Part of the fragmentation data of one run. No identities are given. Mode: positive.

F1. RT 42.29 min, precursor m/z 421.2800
	308.3023  33
	309.2810  91
	309.9860  10
	321.3135  11
	322.3769  5
	350.3571  100
	351.3131  15
	403.4972  30

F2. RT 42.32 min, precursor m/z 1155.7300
	302.6682  16
	336.3104  40
	378.2650  17
	428.5125  20
	480.3979  13
	487.3066  41
	616.5132  13
	686.7722  15
	741.6621  15
	748.6281  24
	763.5851  14
	766.3484  15
	814.8644  28
	816.8448  13
	850.8846  15
	941.2385  30
	970.6899  48
	972.1177  24
	1021.1335  27
	1036.0494  100
	1037.0547  32
	1041.5344  20
	1056.0093  22
	1085.5339  13
	1097.1697  23
	1118.1534  14
	1124.2156  25
	1138.1367  51

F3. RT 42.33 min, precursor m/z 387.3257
	105.1287  4
	149.1864  8
	159.1374  3
	173.1314  86
	174.0435  6
	203.2440  10
	203.9302  3
	209.2662  5
	219.2586  100
	220.1528  8
	243.2845  90
	244.0768  7
	271.7831  5
	317.3902  4
	328.1711  4
	331.3529  33
	332.1365  8
	345.3274  4
	357.7782  3
	359.8165  5

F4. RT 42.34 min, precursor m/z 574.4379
	135.1070  8
	149.1954  5
	189.1698  6
	213.2059  5
	235.2827  4
	245.3024  5
	285.3443  5
	293.2405  10
	302.2804  5
	311.3750  35
	319.3679  56
	320.3687  25
	335.3773  5
	337.3616  55
	345.4265  11
	461.5054  21
	472.8674  7
	487.5662  100
	511.1817  6
	513.7929  4
	515.6040  9
	529.5760  17
	530.6904  6
	537.7086  6
	542.7853  6
	555.7022  18
	556.6371  53
	557.6064  14

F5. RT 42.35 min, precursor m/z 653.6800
	255.3187  100
	307.3805  5
	329.0927  58
	340.6821  3
	399.0385  7
	486.5475  4
	527.5731  4
	533.7026  4
	536.5759  4
	541.5906  4
	571.9940  5
	579.6527  3
	581.3618  4
	589.6972  5
	593.7533  7
	595.7756  18
	597.7667  10
	608.7176  8
	609.6936  5
	610.7536  17
	611.7804  4
	617.8370  5
	620.7822  4
	621.7951  9
	635.8899  27
	636.6348  29
	637.6245  6
	643.1921  4

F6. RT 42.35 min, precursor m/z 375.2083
	263.0829  17
	319.1455  72
	375.2078  100

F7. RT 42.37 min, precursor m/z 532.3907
	375.2080  68
	431.2708  100
	487.3329  54

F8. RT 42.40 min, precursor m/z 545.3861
	123.1566  3
	221.1870  6
	308.3095  4
	351.8001  3
	420.3879  4
	433.4513  8
	457.7730  2
	469.4726  2
	471.5276  3
	473.5800  3
	483.5657  10
	486.6719  11
	487.5258  94
	488.4110  8
	489.5404  5
	490.4233  4
	500.6112  5
	501.5242  14
	502.5181  5
	504.5239  3
	509.8275  2
	510.7850  5
	511.4750  11
	527.6285  26
	528.5834  36
	529.5432  100
	530.5400  3
	538.0167  3

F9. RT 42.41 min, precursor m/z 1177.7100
	723.5560  2
	724.5598  3
	884.6085  15
	885.6105  42
	886.6132  100
	1133.7196  10
	1159.6975  3
	1177.7084  8

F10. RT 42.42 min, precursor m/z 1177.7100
	884.9468  17
	885.9651  47
	886.8944  100
	887.5972  4
	1134.0627  2
	1160.0402  6

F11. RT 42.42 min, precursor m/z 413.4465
	97.1017  48
	103.0754  100
	106.9145  36
	157.9934  39
	191.1063  43
	313.2057  29
	344.9754  93
	354.3742  70
	355.8503  28
	396.4174  46

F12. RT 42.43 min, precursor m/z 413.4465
	139.1703  4
	159.1205  4
	170.1678  4
	195.2350  5
	219.2638  4
	226.0542  3
	227.1924  6
	247.2970  7
	270.3068  7
	271.2833  6
	302.3050  10
	312.3853  3
	314.2473  3
	336.7152  14
	351.3073  18
	355.3865  24
	356.4023  8
	357.3581  11
	361.4408  4
	368.4205  21
	371.4549  3
	372.3729  6
	373.3129  5
	379.4656  17
	387.4779  12
	396.4417  82
	397.3918  100
	398.3751  4

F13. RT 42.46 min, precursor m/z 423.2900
	251.0812  9
	252.0848  14
	253.0877  2
	308.1521  10
	309.1568  35
	310.1628  39
	311.1660  8
	350.1992  15
	351.2024  72
	352.2060  21
	404.2783  4
	423.2917  100

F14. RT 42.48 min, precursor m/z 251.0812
	99.0989  2
	108.9710  3
	132.1646  3
	153.1782  4
	154.1913  100
	155.0940  7
	175.1976  8
	180.1836  7
	181.2276  2
	194.2444  28
	209.1623  5

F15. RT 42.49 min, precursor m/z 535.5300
	281.1244  18
	299.2384  4
	313.3682  7
	423.3694  4
	477.1791  5
	479.3816  49
	488.6590  2
	490.5417  18
	503.2655  37
	517.6647  28
	519.2191  100

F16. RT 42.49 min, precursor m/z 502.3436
	264.2684  21
	334.1564  10
	390.2188  100
	446.2814  43
	502.3443  6

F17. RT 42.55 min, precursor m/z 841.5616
	120.9659  9
	181.0256  10
	184.0733  7
	283.1086  6
	313.1195  14
	361.1546  3
	361.2733  28
	369.1824  100
	383.2550  21
	417.2188  4
	473.2796  3
	481.2313  28
	673.2698  3
	729.3295  15
	785.3933  42

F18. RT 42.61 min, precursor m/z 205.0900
	74.9523  4
	122.0420  9
	132.1628  3
	135.0250  9
	143.0117  2
	149.1866  100
	149.9786  19
	158.1419  3
	159.1505  5
	164.1861  9
	178.0836  6
	187.2044  69
	195.1323  3

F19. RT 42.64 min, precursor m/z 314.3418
	138.0202  32
	205.2230  21
	206.1828  100
	262.0154  34

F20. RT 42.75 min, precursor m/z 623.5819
	286.2790  100
	396.4888  2
	511.6158  2
	547.6647  35
	567.4979  16
	578.6643  4
	605.6808  9
	606.6948  5

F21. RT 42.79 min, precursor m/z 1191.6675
	158.9963  3
	170.9963  6
	201.0065  3
	213.0063  2
	219.0173  2
	261.0278  100
	279.0385  33
	321.0490  13
	380.2466  14
	392.2473  4
	394.2623  3
	434.2566  3
	440.2667  2
	452.2694  2
	482.2781  2
	542.2990  53
	900.5800  50
	1147.6835  4
	1191.6670  5

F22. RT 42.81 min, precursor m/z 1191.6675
	380.3468  2
	542.4481  25
	662.5601  3
	762.7645  2
	780.6993  10
	882.7634  5
	900.8101  100
	901.8239  2
	1173.9137  14

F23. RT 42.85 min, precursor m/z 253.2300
	138.1041  38
	139.1650  18
	154.1680  22
	178.1886  13
	181.2198  67
	182.0067  3
	193.2302  4
	196.2479  80
	207.2577  3
	211.1328  4
	235.2614  100

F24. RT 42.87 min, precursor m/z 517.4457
	405.4991  100
	406.4290  3
	499.5998  4
	502.6007  12

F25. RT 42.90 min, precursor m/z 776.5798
	184.0968  100
	512.5098  4
	591.7963  7
	635.6051  9
	689.7123  4
	758.7944  33
	759.8229  3

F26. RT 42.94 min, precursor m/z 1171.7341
	625.4796  77
	715.3921  49
	719.6194  82
	721.0471  49
	780.1632  45
	781.7399  25
	790.7925  51
	795.2709  27
	817.8594  35
	818.9197  63
	820.5940  60
	864.6608  42
	865.7115  27
	881.1127  59
	934.8717  25
	974.8256  29
	1058.6589  41
	1067.8281  33
	1073.2281  38
	1085.7555  25
	1109.9130  54
	1111.2683  40
	1112.7230  63
	1129.0568  30
	1140.2251  31
	1145.9833  49
	1154.9523  79
	1162.9822  100

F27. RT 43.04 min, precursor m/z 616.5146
	255.2991  10
	278.3467  11
	357.3134  9
	394.2494  12
	450.0491  7
	454.5278  9
	468.5259  11
	476.6974  20
	503.6852  33
	504.7347  15
	531.6528  12
	541.8838  8
	544.7174  8
	553.6517  21
	556.7778  10
	557.8013  12
	558.7186  37
	561.7053  16
	565.5623  9
	570.7764  7
	571.6832  39
	580.8867  16
	581.6736  26
	584.5060  10
	598.8170  79
	599.7130  100
	607.6368  8
	608.5021  23

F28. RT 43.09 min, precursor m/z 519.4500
	406.4761  100
	407.4826  58
	446.6646  9
	501.6710  3

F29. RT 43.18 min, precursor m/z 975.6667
	434.8403  21
	473.4691  19
	623.7350  25
	663.5365  19
	672.5343  18
	715.8984  24
	749.9401  34
	771.7856  17
	772.7318  18
	791.9067  18
	795.9133  21
	835.8499  54
	855.8180  48
	877.8534  46
	888.8433  24
	890.8307  100
	892.7555  37
	899.6003  24
	912.7037  26
	914.0726  31
	916.0638  51
	917.9059  20
	918.7036  20
	931.1823  31
	944.0291  24
	945.3109  37
	957.5881  75
	958.3330  24

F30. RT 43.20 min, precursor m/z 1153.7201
	504.0170  32
	522.7576  31
	538.7225  53
	591.5990  54
	622.5170  26
	700.8053  47
	792.8455  26
	797.4165  52
	827.8324  37
	830.6100  27
	833.7659  31
	863.8523  46
	876.7480  90
	887.5944  24
	901.7915  34
	959.5062  35
	965.7841  28
	967.7203  50
	992.2516  25
	1005.9401  27
	1009.9316  23
	1065.9440  26
	1068.9253  28
	1081.3770  36
	1093.5602  23
	1109.9703  33
	1117.5768  83
	1136.1082  100

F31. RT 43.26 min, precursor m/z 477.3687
	123.1313  13
	125.1326  10
	140.1718  14
	151.1713  19
	167.1737  14
	193.2252  14
	195.1537  11
	225.2831  11
	267.3214  16
	323.3716  12
	337.3574  21
	345.2687  10
	351.4005  24
	365.3353  13
	389.3946  19
	391.4329  14
	393.3720  25
	401.4709  13
	403.4813  33
	417.4130  41
	418.5114  10
	421.4147  56
	431.7000  35
	432.4774  11
	433.4182  13
	447.5321  14
	458.4348  53
	460.4334  100

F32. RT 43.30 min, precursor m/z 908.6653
	227.2607  71
	227.9873  3
	255.3105  100
	256.0835  5
	487.5960  3
	515.5220  4
	890.7905  3
	891.9178  25

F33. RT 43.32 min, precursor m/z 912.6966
	227.2605  71
	255.2974  100
	256.2505  3
	271.2630  3
	299.3043  3
	359.3634  4
	387.4012  4
	792.7516  3
	827.6733  4
	894.9562  2
	895.9760  8

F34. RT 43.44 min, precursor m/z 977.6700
	285.2823  18
	505.7596  12
	617.7075  17
	621.4271  25
	647.7069  15
	649.4552  12
	792.0237  15
	815.7682  97
	816.8561  13
	832.7737  14
	848.1414  17
	856.7714  15
	857.8804  21
	865.1313  36
	877.3181  32
	879.1851  21
	886.9187  12
	890.6241  21
	891.8948  25
	892.6871  100
	906.8971  14
	915.1312  14
	917.6862  54
	920.2963  14
	932.8849  12
	941.0959  35
	945.8104  13
	959.7327  54

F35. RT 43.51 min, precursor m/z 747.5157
	124.9995  2
	184.0730  100
	185.0765  11
	463.2192  4

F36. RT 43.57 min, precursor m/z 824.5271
	184.1271  51
	184.9337  8
	311.7388  6
	468.3181  12
	540.6146  5
	542.4994  6
	545.4011  5
	639.9127  9
	641.5695  13
	683.7511  12
	703.9449  6
	704.7794  5
	722.2965  19
	726.9597  8
	737.6915  15
	739.9010  10
	748.8816  5
	752.7173  5
	761.8362  5
	763.8749  8
	765.7413  53
	766.7576  19
	780.9532  6
	792.8938  12
	794.5480  5
	806.7894  100
	807.8458  23
	818.9023  6

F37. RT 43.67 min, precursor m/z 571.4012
	239.2952  10
	371.3790  24
	413.4044  6
	441.5264  7
	454.5404  6
	483.5807  10
	486.5198  8
	489.7103  7
	497.6771  7
	502.0454  6
	507.6836  15
	508.6670  15
	511.7157  17
	513.5410  15
	514.5577  19
	515.5816  26
	525.0574  7
	525.8573  8
	526.7529  10
	527.6591  12
	528.5344  13
	529.3608  6
	535.7711  15
	539.5635  6
	552.8116  54
	553.7308  100
	554.5767  35
	562.9900  25

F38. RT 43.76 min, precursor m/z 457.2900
	289.0987  5
	345.1610  40
	399.2480  4
	400.2542  3
	401.2236  100
	457.2854  67

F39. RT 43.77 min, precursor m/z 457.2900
	345.3384  4
	401.3948  100
	402.3503  3
	438.6964  4

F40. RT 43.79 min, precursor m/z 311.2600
	81.1119  23
	83.0889  20
	107.0967  14
	121.0992  30
	123.1272  37
	125.1399  12
	135.1280  57
	149.1440  37
	151.1942  21
	189.1045  20
	195.2220  14
	201.2061  23
	227.2047  5
	241.1964  5
	251.3065  11
	255.2171  4
	269.1790  7
	293.3310  100

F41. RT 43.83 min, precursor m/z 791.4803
	435.3416  78
	436.3266  10
	453.3691  13
	463.3703  88
	464.3529  9
	481.3713  12
	605.7807  12
	606.7631  100
	773.7534  14
	774.8132  5

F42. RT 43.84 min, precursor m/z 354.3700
	103.1070  100
	175.1295  70
	175.8895  3
	267.1127  5
	297.3158  8
	337.3675  51

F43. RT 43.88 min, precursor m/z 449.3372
	123.1603  7
	141.1747  2
	239.2361  2
	349.3714  3
	351.7476  2
	393.4839  11
	403.6521  3
	431.5130  100
	432.5143  7
	433.3473  3
	440.8300  4

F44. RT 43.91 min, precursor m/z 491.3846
	123.1671  5
	165.1556  2
	205.0864  4
	305.2385  2
	376.6880  2
	401.7171  4
	407.4832  3
	417.4178  6
	431.4197  17
	435.4988  4
	455.5522  10
	461.5419  3
	472.7761  8
	473.5698  100
	474.4869  10
	482.9623  3

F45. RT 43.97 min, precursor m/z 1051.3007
	448.1164  30
	723.4838  74
	791.8792  27
	792.7064  17
	796.4786  15
	822.7416  22
	825.5859  15
	841.6991  35
	856.6893  17
	878.2642  18
	883.1538  15
	892.9647  18
	918.2849  30
	920.8385  18
	921.8757  28
	940.0380  20
	949.9688  22
	953.9657  43
	966.6471  63
	975.9180  17
	988.6982  64
	993.9460  15
	1005.6926  32
	1015.1700  24
	1016.0884  18
	1033.4155  100
	1034.1278  49
	1035.0355  29

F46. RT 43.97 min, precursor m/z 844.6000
	94.1081  4
	95.0857  5
	98.0816  4
	133.0859  7
	136.9576  3
	142.1644  3
	171.1368  5
	184.0731  100
	185.0748  6
	192.0029  7
	199.1688  32
	212.7783  3
	227.1998  66
	228.2031  20
	255.2314  6
	264.2682  26
	282.2809  4
	283.0188  69
	284.0211  11
	292.2430  4
	315.7328  4
	386.1485  4
	481.7575  3
	482.2345  6
	487.1328  5
	562.4911  15
	700.4415  5
	801.1385  4

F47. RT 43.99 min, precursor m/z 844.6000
	184.1723  4
	283.2354  9
	464.4735  3
	481.6663  3
	482.3533  3
	483.3715  3
	484.5361  2
	487.4452  2
	489.5272  3
	502.8179  5
	520.6439  7
	562.4449  3
	584.7788  4
	659.8022  100
	661.5952  3
	690.8119  6
	724.6479  3
	730.8163  10
	747.7428  2
	757.7056  3
	759.7833  7
	800.7113  9
	808.8391  9
	810.9556  20
	813.1326  4
	826.8906  82
	827.7202  8
	835.9406  4

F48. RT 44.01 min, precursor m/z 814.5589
	184.1235  17
	433.4004  11
	461.4662  4
	475.5370  3
	487.4494  3
	489.4209  12
	501.8755  3
	607.9008  4
	629.8124  100
	694.8726  2
	702.9685  3
	727.7263  5
	729.6892  7
	737.5826  3
	740.2257  5
	740.8333  19
	741.6298  3
	754.7333  3
	755.9052  3
	756.8719  4
	771.7563  4
	778.8840  11
	780.1112  3
	781.0184  9
	783.0406  4
	793.0674  3
	796.8060  51
	798.0269  4

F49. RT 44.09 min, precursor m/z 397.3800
	111.0758  11
	179.1957  10
	187.2261  13
	235.2849  16
	267.3163  58
	271.2725  39
	309.3184  16
	319.3396  19
	323.3729  100
	324.3301  13
	335.2039  13
	343.4196  16
	380.4512  75

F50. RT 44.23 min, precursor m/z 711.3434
	337.4125  4
	693.6864  11
	694.5359  100
	695.2853  3

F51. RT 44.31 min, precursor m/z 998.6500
	493.6025  5
	494.6019  18
	512.6832  9
	562.1309  7
	619.3101  5
	672.6180  5
	743.8027  7
	744.5660  6
	769.7552  8
	791.7894  5
	802.8737  4
	814.8068  4
	818.8802  8
	836.8907  11
	842.9537  5
	843.7742  5
	853.6869  6
	863.0121  5
	877.7124  5
	878.7703  25
	879.6472  4
	880.7872  5
	913.8296  6
	938.6462  6
	961.1687  8
	963.8608  6
	980.9786  100
	981.8376  9

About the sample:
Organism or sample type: Homo sapiens
Mass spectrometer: LTQ Orbitrap Velos
Study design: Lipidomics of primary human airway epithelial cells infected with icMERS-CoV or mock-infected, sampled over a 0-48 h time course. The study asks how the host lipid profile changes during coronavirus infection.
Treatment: mock infection
Time: 48 h
Material: primary human airway epithelial cells
Method: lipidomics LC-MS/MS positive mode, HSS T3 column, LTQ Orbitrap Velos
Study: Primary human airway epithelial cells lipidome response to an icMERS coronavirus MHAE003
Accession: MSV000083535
